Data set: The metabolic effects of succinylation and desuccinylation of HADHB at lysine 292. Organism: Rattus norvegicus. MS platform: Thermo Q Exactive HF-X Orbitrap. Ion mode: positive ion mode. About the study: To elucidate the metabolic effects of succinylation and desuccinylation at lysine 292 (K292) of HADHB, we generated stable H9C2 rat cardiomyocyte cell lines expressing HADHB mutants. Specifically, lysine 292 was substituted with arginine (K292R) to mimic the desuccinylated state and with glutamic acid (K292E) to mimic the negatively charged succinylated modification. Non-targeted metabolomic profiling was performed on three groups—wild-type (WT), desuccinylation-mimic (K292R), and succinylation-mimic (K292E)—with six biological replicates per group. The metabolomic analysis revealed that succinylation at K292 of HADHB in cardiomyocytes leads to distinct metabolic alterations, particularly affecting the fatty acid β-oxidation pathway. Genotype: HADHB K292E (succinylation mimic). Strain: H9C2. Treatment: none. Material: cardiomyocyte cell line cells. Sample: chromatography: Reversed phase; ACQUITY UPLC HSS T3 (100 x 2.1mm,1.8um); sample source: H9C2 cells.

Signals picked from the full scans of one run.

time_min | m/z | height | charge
1.88 | 304.183 | 5.9e6 | 3
1.88 | 277.150 | 2.4e6 | -
1.88 | 428.722 | 1.4e6 | -
1.88 | 180.117 | 1.3e6 | -
1.88 | 251.142 | 1.2e6 | -
1.88 | 235.487 | 1.1e6 | -
1.88 | 455.772 | 1.1e6 | -
1.88 | 225.117 | 8.8e5 | -
1.89 | 384.228 | 1.6e6 | -
1.89 | 365.708 | 1.4e6 | -
1.89 | 329.200 | 1.4e6 | -
1.89 | 216.645 | 1.3e6 | -
1.89 | 99.056 | 8.5e5 | -
1.90 | 253.144 | 3.9e6 | 2
1.90 | 401.212 | 2.5e6 | 3
1.90 | 286.494 | 1.7e6 | -
1.90 | 175.086 | 1.1e6 | -
1.90 | 297.843 | 1.1e6 | -
1.90 | 291.840 | 9.5e5 | -
1.91 | 396.091 | 6.2e6 | 1
1.91 | 257.160 | 3.8e6 | -
1.91 | 257.661 | 2.8e6 | -
1.91 | 262.173 | 2.1e6 | 3
1.91 | 390.228 | 1.6e6 | -
1.91 | 310.176 | 1.4e6 | -
1.91 | 305.523 | 1.3e6 | -
1.91 | 258.811 | 1.2e6 | -
1.91 | 251.000 | 1.1e6 | -
1.91 | 187.065 | 1.0e6 | -
1.93 | 208.647 | 4.4e6 | -
1.93 | 208.790 | 3.0e6 | -
1.93 | 195.115 | 2.7e6 | -
1.93 | 261.144 | 2.0e6 | -
1.93 | 529.269 | 1.6e6 | -
1.93 | 223.107 | 1.2e6 | -
1.93 | 324.199 | 1.0e6 | -
1.93 | 254.816 | 9.5e5 | -
1.93 | 307.684 | 9.2e5 | -
1.93 | 276.162 | 8.5e5 | -
1.94 | 478.785 | 2.0e6 | 2
